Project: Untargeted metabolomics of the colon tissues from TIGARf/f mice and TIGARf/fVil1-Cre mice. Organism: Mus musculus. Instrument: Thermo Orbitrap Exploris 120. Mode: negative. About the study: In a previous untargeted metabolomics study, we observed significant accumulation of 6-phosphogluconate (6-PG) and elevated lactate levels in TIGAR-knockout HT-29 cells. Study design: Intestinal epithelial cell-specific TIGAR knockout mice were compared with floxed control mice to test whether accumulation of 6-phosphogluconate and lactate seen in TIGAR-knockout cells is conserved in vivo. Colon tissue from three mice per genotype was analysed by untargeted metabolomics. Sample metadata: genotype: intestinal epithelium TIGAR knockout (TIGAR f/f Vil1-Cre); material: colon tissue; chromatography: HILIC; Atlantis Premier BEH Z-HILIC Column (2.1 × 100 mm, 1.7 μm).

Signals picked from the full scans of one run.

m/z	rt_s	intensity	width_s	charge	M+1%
164.065	136	4.4e5	5	-	-
111.020	137	4.8e5	19	-	-
293.208	137	1.1e6	3	1	15
222.135	137	1.0e6	3	1	11
88.040	137	9.8e5	9	-	-
179.056	137	4.3e5	5	-	-
71.014	137	2.0e6	1	-	-
145.051	137	7.8e5	4	-	-
189.034	137	5.1e5	4	-	-
101.024	138	1.1e6	6	-	-
217.003	138	9.9e5	60	1	11
274.098	138	4.8e5	4	-	-
275.094	138	1.7e6	4	1	11
71.014	138	2.1e6	2	1	3
127.040	138	1.3e6	5	-	-
85.029	138	7.2e5	5	-	-
128.035	138	5.6e5	1	-	-
133.051	138	4.8e5	2	-	-
141.017	138	2.4e6	14	-	-
189.058	138	6.1e5	3	1	7
203.023	138	4.4e5	12	1	11
88.040	139	9.1e5	2	-	-
377.107	139	4.1e5	3	1	17
285.089	139	1.0e6	2	1	12
366.206	139	9.7e5	2	1	16
214.016	139	6.1e5	1	-	-
112.052	139	1.8e6	4	-	-
189.034	139	9.0e5	4	1	13
133.051	139	6.4e5	2	1	6
296.081	139	4.8e5	2	1	10
179.056	139	3.9e5	12	-	-
190.018	140	7.3e5	1	-	-
83.025	140	5.0e5	2	-	-
160.007	140	4.0e5	2	-	-
181.051	140	3.9e5	2	-	-
368.131	140	1.5e6	2	1	14
298.108	140	6.7e5	2	1	8
287.014	140	2.2e6	2	1	8
142.999	140	2.2e6	2	1	6
442.139	140	1.8e6	2	1	18
173.009	140	1.5e6	2	1	8
112.040	140	8.2e5	2	1	6
99.009	140	5.7e5	9	-	-
122.976	140	4.9e5	3	-	-
155.046	140	4.8e5	5	1	7
306.029	140	4.8e5	2	1	11
216.990	140	2.3e6	5	1	4
168.014	140	6.7e5	1	-	-
190.018	141	1.1e6	4	-	-
128.035	141	5.6e5	5	-	-
214.016	141	7.8e5	5	-	-
181.051	141	4.9e5	3	1	13
274.012	141	3.5e5	3	-	-
274.996	142	5.7e5	4	-	-
83.025	142	4.1e5	1	-	-
242.078	143	2.1e6	6	-	-
250.996	143	7.8e5	5	1	6
168.989	143	8.5e5	3	-	-
147.030	143	4.4e5	4	-	-
109.041	143	4.2e5	4	1	10
83.025	143	4.7e5	8	-	-
226.996	143	3.5e5	9	-	-
89.024	143	3.6e6	2	-	-
203.083	143	1.2e6	1	1	21
88.040	144	9.0e5	4	-	-
168.014	144	7.7e5	3	-	-
89.024	144	3.6e6	1	-	-
146.966	145	2.2e6	4	-	-
111.020	146	1.1e6	2	-	-
128.035	146	5.1e5	3	-	-
112.052	146	1.8e6	6	-	-
127.999	146	1.5e6	1	-	-
129.019	146	4.2e5	7	-	-
89.024	146	3.6e6	2	-	-
114.031	146	3.8e5	2	-	-
212.090	146	1.1e6	8	-	-
147.030	146	4.8e5	6	-	-
157.037	147	2.2e6	2	-	-
168.989	147	8.2e5	7	-	-
272.099	147	4.8e5	7	-	-
175.025	147	1.3e6	2	-	-
100.988	147	1.2e6	4	1	4
217.035	147	8.3e5	6	-	-
87.009	147	4.4e5	5	-	-
155.010	147	4.2e5	5	1	8
127.999	147	1.9e6	3	1	5
196.028	147	1.1e6	5	-	-
71.014	147	9.2e5	1	1	6
114.031	147	5.9e5	3	-	-
218.031	147	5.3e5	4	1	12
120.013	147	3.7e5	4	-	-
283.164	147	5.3e5	6	1	15
97.004	148	4.9e5	4	1	6
288.060	148	3.8e5	6	1	20
242.014	148	3.6e5	4	-	-
175.025	148	1.3e6	2	1	7
89.024	149	3.7e6	4	-	-
85.029	149	1.0e6	1	-	-
128.035	149	5.5e5	4	-	-
71.014	149	1.0e6	3	-	-
